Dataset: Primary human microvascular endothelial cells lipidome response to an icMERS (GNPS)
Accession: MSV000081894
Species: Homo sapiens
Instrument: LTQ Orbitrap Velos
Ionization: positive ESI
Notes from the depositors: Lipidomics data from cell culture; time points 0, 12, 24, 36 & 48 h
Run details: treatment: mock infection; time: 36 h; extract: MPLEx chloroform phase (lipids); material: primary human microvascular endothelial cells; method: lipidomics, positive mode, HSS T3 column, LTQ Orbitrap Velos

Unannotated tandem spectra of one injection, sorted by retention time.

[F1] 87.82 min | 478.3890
mz=168.1087 | abundance=14; mz=209.0819 | abundance=11; mz=262.2675 | abundance=10; mz=291.2252 | abundance=8; mz=352.2089 | abundance=11; mz=394.0618 | abundance=21; mz=415.2930 | abundance=13; mz=418.3429 | abundance=32; mz=419.2669 | abundance=24; mz=420.1998 | abundance=14; mz=421.2271 | abundance=8; mz=432.5098 | abundance=17; mz=434.7900 | abundance=13; mz=435.4968 | abundance=12; mz=438.1118 | abundance=9; mz=444.8467 | abundance=8; mz=447.4331 | abundance=17; mz=450.3416 | abundance=10; mz=451.5485 | abundance=11; mz=460.3250 | abundance=100; mz=461.4108 | abundance=42; mz=462.3343 | abundance=11

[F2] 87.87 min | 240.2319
mz=71.9736 | abundance=20; mz=123.1386 | abundance=18; mz=141.1504 | abundance=41; mz=143.1848 | abundance=3; mz=150.1928 | abundance=3; mz=157.9409 | abundance=5; mz=178.0488 | abundance=12; mz=180.2083 | abundance=45; mz=181.1693 | abundance=100; mz=182.0084 | abundance=49; mz=195.1366 | abundance=8; mz=198.2357 | abundance=7; mz=205.2286 | abundance=4; mz=223.2837 | abundance=33

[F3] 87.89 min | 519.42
mz=163.1434 | abundance=10; mz=179.0535 | abundance=25; mz=193.1706 | abundance=11; mz=205.2431 | abundance=10; mz=223.2205 | abundance=22; mz=263.1912 | abundance=11; mz=267.0227 | abundance=10; mz=295.3392 | abundance=10; mz=382.8356 | abundance=13; mz=384.7750 | abundance=13; mz=405.1659 | abundance=12; mz=433.9826 | abundance=21; mz=435.2502 | abundance=28; mz=443.3422 | abundance=18; mz=455.1983 | abundance=15; mz=456.9357 | abundance=10; mz=459.3040 | abundance=37; mz=460.1692 | abundance=11; mz=461.7929 | abundance=30; mz=483.3667 | abundance=19; mz=501.4706 | abundance=100; mz=502.2244 | abundance=28

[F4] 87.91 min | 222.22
mz=102.1078 | abundance=12; mz=105.0181 | abundance=9; mz=121.9443 | abundance=9; mz=133.1766 | abundance=27; mz=148.8281 | abundance=20; mz=159.0972 | abundance=9; mz=162.1251 | abundance=100; mz=163.1718 | abundance=33; mz=180.1937 | abundance=7; mz=181.9622 | abundance=97; mz=185.8510 | abundance=8; mz=204.2109 | abundance=23

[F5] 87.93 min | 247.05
mz=124.0924 | abundance=42; mz=169.1910 | abundance=1; mz=175.1796 | abundance=1; mz=187.0190 | abundance=100; mz=205.0641 | abundance=15; mz=230.0639 | abundance=18

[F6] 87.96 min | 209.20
mz=139.1532 | abundance=8; mz=149.0111 | abundance=100; mz=167.0101 | abundance=41; mz=182.1278 | abundance=7; mz=190.9705 | abundance=80

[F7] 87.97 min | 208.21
mz=100.1120 | abundance=1; mz=208.2060 | abundance=100

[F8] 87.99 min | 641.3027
mz=229.7515 | abundance=4; mz=249.3045 | abundance=5; mz=283.2533 | abundance=10; mz=284.3201 | abundance=6; mz=338.9952 | abundance=4; mz=339.9808 | abundance=29; mz=503.4684 | abundance=4; mz=505.0379 | abundance=7; mz=521.6074 | abundance=4; mz=524.7740 | abundance=6; mz=531.1284 | abundance=3; mz=541.5074 | abundance=5; mz=556.2477 | abundance=4; mz=563.6964 | abundance=3; mz=565.5461 | abundance=5; mz=581.2883 | abundance=15; mz=594.9759 | abundance=8; mz=596.5176 | abundance=4; mz=622.8201 | abundance=11; mz=623.6961 | abundance=46; mz=624.3953 | abundance=100; mz=632.9979 | abundance=5

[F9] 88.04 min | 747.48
mz=183.9718 | abundance=2; mz=301.1942 | abundance=14; mz=469.3239 | abundance=100; mz=606.6616 | abundance=8; mz=649.5626 | abundance=2; mz=673.4711 | abundance=1; mz=687.5995 | abundance=2; mz=695.0938 | abundance=1; mz=720.7040 | abundance=1; mz=729.9744 | abundance=1; mz=730.6352 | abundance=2

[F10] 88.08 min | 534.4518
mz=155.1985 | abundance=13; mz=223.2665 | abundance=9; mz=238.2531 | abundance=13; mz=284.3398 | abundance=10; mz=308.3729 | abundance=9; mz=348.2780 | abundance=14; mz=371.3111 | abundance=19; mz=399.0917 | abundance=22; mz=415.8781 | abundance=14; mz=435.2333 | abundance=15; mz=446.2595 | abundance=16; mz=449.0570 | abundance=33; mz=463.4390 | abundance=10; mz=473.9539 | abundance=11; mz=474.9684 | abundance=14; mz=475.9852 | abundance=22; mz=476.8322 | abundance=19; mz=488.7243 | abundance=9; mz=499.5198 | abundance=18; mz=516.4498 | abundance=45; mz=517.4676 | abundance=100; mz=518.5104 | abundance=12

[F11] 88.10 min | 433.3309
mz=83.1021 | abundance=2; mz=127.0871 | abundance=73; mz=141.0826 | abundance=81; mz=149.0587 | abundance=21; mz=154.1385 | abundance=3; mz=210.9655 | abundance=2; mz=264.2538 | abundance=1; mz=273.7432 | abundance=2; mz=275.1228 | abundance=100; mz=288.1129 | abundance=5; mz=289.1339 | abundance=98; mz=293.1504 | abundance=26; mz=307.1904 | abundance=29; mz=321.0499 | abundance=4; mz=322.9124 | abundance=2; mz=348.3226 | abundance=2; mz=374.2301 | abundance=2; mz=375.3264 | abundance=2; mz=392.1476 | abundance=2; mz=415.4956 | abundance=3; mz=416.3995 | abundance=4; mz=417.3000 | abundance=1

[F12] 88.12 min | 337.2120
mz=135.1392 | abundance=82; mz=175.2181 | abundance=52; mz=183.1557 | abundance=12; mz=205.0825 | abundance=25; mz=219.9508 | abundance=19; mz=223.2775 | abundance=31; mz=227.0101 | abundance=23; mz=236.9413 | abundance=18; mz=264.2421 | abundance=29; mz=274.2650 | abundance=22; mz=277.2172 | abundance=100; mz=291.3090 | abundance=38; mz=292.2752 | abundance=22; mz=320.2567 | abundance=94; mz=320.9343 | abundance=24

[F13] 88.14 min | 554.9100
mz=239.2357 | abundance=3; mz=240.0204 | abundance=3; mz=281.0855 | abundance=2; mz=360.4314 | abundance=2; mz=395.2079 | abundance=2; mz=410.3034 | abundance=2; mz=419.1470 | abundance=3; mz=425.4654 | abundance=4; mz=455.2801 | abundance=2; mz=456.5601 | abundance=3; mz=469.4411 | abundance=15; mz=470.4374 | abundance=13; mz=479.2551 | abundance=2; mz=494.4403 | abundance=4; mz=496.4448 | abundance=5; mz=510.5509 | abundance=3; mz=512.3746 | abundance=3; mz=536.5819 | abundance=31; mz=537.8359 | abundance=100; mz=538.5912 | abundance=5; mz=545.6183 | abundance=2; mz=546.5505 | abundance=2

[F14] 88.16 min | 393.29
mz=71.1029 | abundance=19; mz=113.0960 | abundance=22; mz=115.1380 | abundance=9; mz=149.0861 | abundance=64; mz=150.1138 | abundance=84; mz=151.0137 | abundance=55; mz=155.0910 | abundance=14; mz=167.0856 | abundance=21; mz=168.0593 | abundance=7; mz=169.1832 | abundance=18; mz=263.2296 | abundance=12; mz=270.2729 | abundance=8; mz=279.3114 | abundance=13; mz=280.2018 | abundance=51; mz=281.2576 | abundance=100; mz=319.3349 | abundance=5; mz=333.1594 | abundance=12; mz=335.3066 | abundance=10; mz=351.2506 | abundance=7; mz=375.3908 | abundance=22; mz=376.3349 | abundance=55; mz=384.8298 | abundance=6

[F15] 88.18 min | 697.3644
mz=305.3583 | abundance=18; mz=323.3369 | abundance=80; mz=331.2138 | abundance=8; mz=340.0993 | abundance=20; mz=425.2024 | abundance=9; mz=471.1971 | abundance=11; mz=473.2212 | abundance=10; mz=547.5350 | abundance=10; mz=550.8234 | abundance=10; mz=561.3052 | abundance=16; mz=566.4566 | abundance=10; mz=573.4945 | abundance=16; mz=579.4514 | abundance=8; mz=580.7788 | abundance=15; mz=599.6639 | abundance=21; mz=638.8197 | abundance=10; mz=641.2344 | abundance=8; mz=661.7056 | abundance=18; mz=663.2733 | abundance=9; mz=678.7761 | abundance=59; mz=679.8527 | abundance=100; mz=680.5745 | abundance=58

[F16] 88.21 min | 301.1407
mz=115.1262 | abundance=43; mz=121.0199 | abundance=28; mz=158.1891 | abundance=11; mz=158.9922 | abundance=7; mz=165.0972 | abundance=6; mz=171.1096 | abundance=50; mz=182.9680 | abundance=12; mz=184.2219 | abundance=12; mz=205.1347 | abundance=21; mz=213.1207 | abundance=9; mz=215.0728 | abundance=4; mz=240.2869 | abundance=100; mz=240.9092 | abundance=28; mz=245.2145 | abundance=92

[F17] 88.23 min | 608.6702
mz=296.3267 | abundance=23; mz=297.3114 | abundance=4; mz=552.4089 | abundance=4; mz=590.7579 | abundance=100; mz=591.7536 | abundance=60

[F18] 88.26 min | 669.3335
mz=181.2211 | abundance=7; mz=283.2631 | abundance=17; mz=284.2754 | abundance=8; mz=295.3483 | abundance=100; mz=311.3221 | abundance=33; mz=340.1173 | abundance=28; mz=358.3925 | abundance=4; mz=409.3222 | abundance=6; mz=435.8842 | abundance=8; mz=519.5229 | abundance=6; mz=526.1106 | abundance=6; mz=533.3889 | abundance=6; mz=534.8889 | abundance=12; mz=550.8027 | abundance=9; mz=552.7245 | abundance=24; mz=606.8213 | abundance=4; mz=609.9033 | abundance=10; mz=611.5145 | abundance=7; mz=650.7623 | abundance=20; mz=651.8085 | abundance=49; mz=652.4862 | abundance=75; mz=653.2554 | abundance=4

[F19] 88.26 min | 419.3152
mz=94.8837 | abundance=2; mz=149.0234 | abundance=20; mz=206.7760 | abundance=2; mz=233.7380 | abundance=1; mz=249.1510 | abundance=2; mz=329.9347 | abundance=2; mz=335.8324 | abundance=4; mz=360.8396 | abundance=100; mz=361.1764 | abundance=2; mz=384.1010 | abundance=2; mz=410.4630 | abundance=2

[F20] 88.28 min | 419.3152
mz=113.1036 | abundance=16; mz=149.0640 | abundance=60; mz=167.0503 | abundance=6; mz=190.9740 | abundance=4; mz=247.2238 | abundance=4; mz=260.9870 | abundance=31; mz=271.2906 | abundance=5; mz=273.8664 | abundance=3; mz=275.1161 | abundance=100; mz=279.2737 | abundance=15; mz=289.1437 | abundance=22; mz=293.2074 | abundance=33; mz=299.2767 | abundance=3; mz=307.2979 | abundance=5; mz=331.3999 | abundance=3; mz=358.9734 | abundance=3; mz=361.1428 | abundance=8; mz=363.2397 | abundance=7; mz=402.3878 | abundance=6; mz=403.3784 | abundance=3; mz=408.2198 | abundance=2; mz=410.2415 | abundance=3

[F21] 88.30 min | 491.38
mz=224.2132 | abundance=35; mz=247.1869 | abundance=38; mz=270.2970 | abundance=45; mz=286.3112 | abundance=41; mz=307.2422 | abundance=37; mz=355.3615 | abundance=49; mz=356.0858 | abundance=30; mz=373.9804 | abundance=41; mz=379.1754 | abundance=36; mz=399.4353 | abundance=36; mz=406.1425 | abundance=40; mz=431.2490 | abundance=89; mz=431.8846 | abundance=33; mz=433.3578 | abundance=100; mz=435.2130 | abundance=55; mz=447.3395 | abundance=42; mz=449.2267 | abundance=92; mz=461.4021 | abundance=31; mz=464.4322 | abundance=52; mz=473.3276 | abundance=43; mz=474.4431 | abundance=93; mz=482.9007 | abundance=75

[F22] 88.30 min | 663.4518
mz=439.2032 | abundance=14; mz=495.2660 | abundance=100; mz=551.3292 | abundance=60; mz=607.3915 | abundance=13; mz=663.4432 | abundance=2

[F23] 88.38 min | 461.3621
mz=99.1019 | abundance=39; mz=113.1473 | abundance=8; mz=141.1314 | abundance=78; mz=149.1133 | abundance=16; mz=155.1440 | abundance=50; mz=167.0278 | abundance=4; mz=289.1252 | abundance=100; mz=303.1519 | abundance=80; mz=307.2330 | abundance=35; mz=321.1762 | abundance=30; mz=401.1139 | abundance=2; mz=402.2420 | abundance=1; mz=403.3117 | abundance=2; mz=443.3857 | abundance=5

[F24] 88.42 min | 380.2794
mz=107.9779 | abundance=47; mz=156.0840 | abundance=15; mz=170.1476 | abundance=20; mz=199.0798 | abundance=25; mz=221.2520 | abundance=18; mz=222.0397 | abundance=16; mz=223.1793 | abundance=20; mz=244.2248 | abundance=41; mz=250.2736 | abundance=12; mz=262.1790 | abundance=23; mz=278.0515 | abundance=25; mz=293.1514 | abundance=31; mz=295.1574 | abundance=19; mz=306.1417 | abundance=15; mz=320.2573 | abundance=20; mz=321.2990 | abundance=27; mz=322.7578 | abundance=48; mz=338.7300 | abundance=15; mz=345.2350 | abundance=59; mz=346.6724 | abundance=51; mz=362.4018 | abundance=97; mz=363.3518 | abundance=100

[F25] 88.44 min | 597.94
mz=223.1349 | abundance=19; mz=286.2118 | abundance=24; mz=301.2096 | abundance=18; mz=327.4012 | abundance=22; mz=346.2159 | abundance=20; mz=353.1873 | abundance=18; mz=411.2089 | abundance=20; mz=428.0365 | abundance=17; mz=469.5260 | abundance=28; mz=484.3150 | abundance=31; mz=510.3933 | abundance=24; mz=512.3278 | abundance=27; mz=513.4040 | abundance=35; mz=523.0795 | abundance=19; mz=536.8478 | abundance=18; mz=537.9301 | abundance=52; mz=540.5175 | abundance=18; mz=562.7852 | abundance=21; mz=579.6111 | abundance=38; mz=580.6070 | abundance=100; mz=581.5067 | abundance=64; mz=582.4435 | abundance=19

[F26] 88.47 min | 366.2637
mz=101.8830 | abundance=6; mz=125.0994 | abundance=5; mz=143.9965 | abundance=7; mz=144.0892 | abundance=6; mz=144.9174 | abundance=6; mz=161.8593 | abundance=5; mz=176.1313 | abundance=6; mz=197.0599 | abundance=100; mz=228.1975 | abundance=6; mz=274.7829 | abundance=6; mz=321.3000 | abundance=9; mz=354.1340 | abundance=6; mz=366.2676 | abundance=12

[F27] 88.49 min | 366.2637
mz=143.1358 | abundance=5; mz=165.0886 | abundance=6; mz=203.0130 | abundance=7; mz=223.9880 | abundance=11; mz=226.7520 | abundance=5; mz=240.2055 | abundance=6; mz=270.1016 | abundance=5; mz=282.0066 | abundance=5; mz=305.2506 | abundance=11; mz=307.1360 | abundance=6; mz=308.1232 | abundance=8; mz=309.1581 | abundance=38; mz=310.2676 | abundance=15; mz=311.2733 | abundance=8; mz=320.2863 | abundance=15; mz=321.3486 | abundance=22; mz=322.1582 | abundance=5; mz=330.2975 | abundance=13; mz=336.2601 | abundance=5; mz=340.1440 | abundance=12; mz=348.2661 | abundance=38; mz=349.3565 | abundance=100

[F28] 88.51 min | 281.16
mz=95.9971 | abundance=10; mz=149.0235 | abundance=78; mz=150.0267 | abundance=93; mz=151.0280 | abundance=100; mz=169.1519 | abundance=9; mz=171.1149 | abundance=10; mz=281.1591 | abundance=23

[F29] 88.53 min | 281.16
mz=149.0795 | abundance=9; mz=150.0509 | abundance=10; mz=151.0535 | abundance=16; mz=155.1966 | abundance=1; mz=204.9919 | abundance=25; mz=206.0990 | abundance=52; mz=207.0485 | abundance=100; mz=207.8764 | abundance=2; mz=221.1846 | abundance=1; mz=224.1308 | abundance=1; mz=225.2557 | abundance=1; mz=235.2909 | abundance=1; mz=245.2608 | abundance=1; mz=263.2198 | abundance=11; mz=264.3034 | abundance=6

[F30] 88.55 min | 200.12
mz=54.9299 | abundance=4; mz=59.0018 | abundance=9; mz=103.1176 | abundance=49; mz=135.9233 | abundance=18; mz=154.1048 | abundance=67; mz=159.2091 | abundance=62; mz=172.1464 | abundance=16; mz=182.1285 | abundance=100
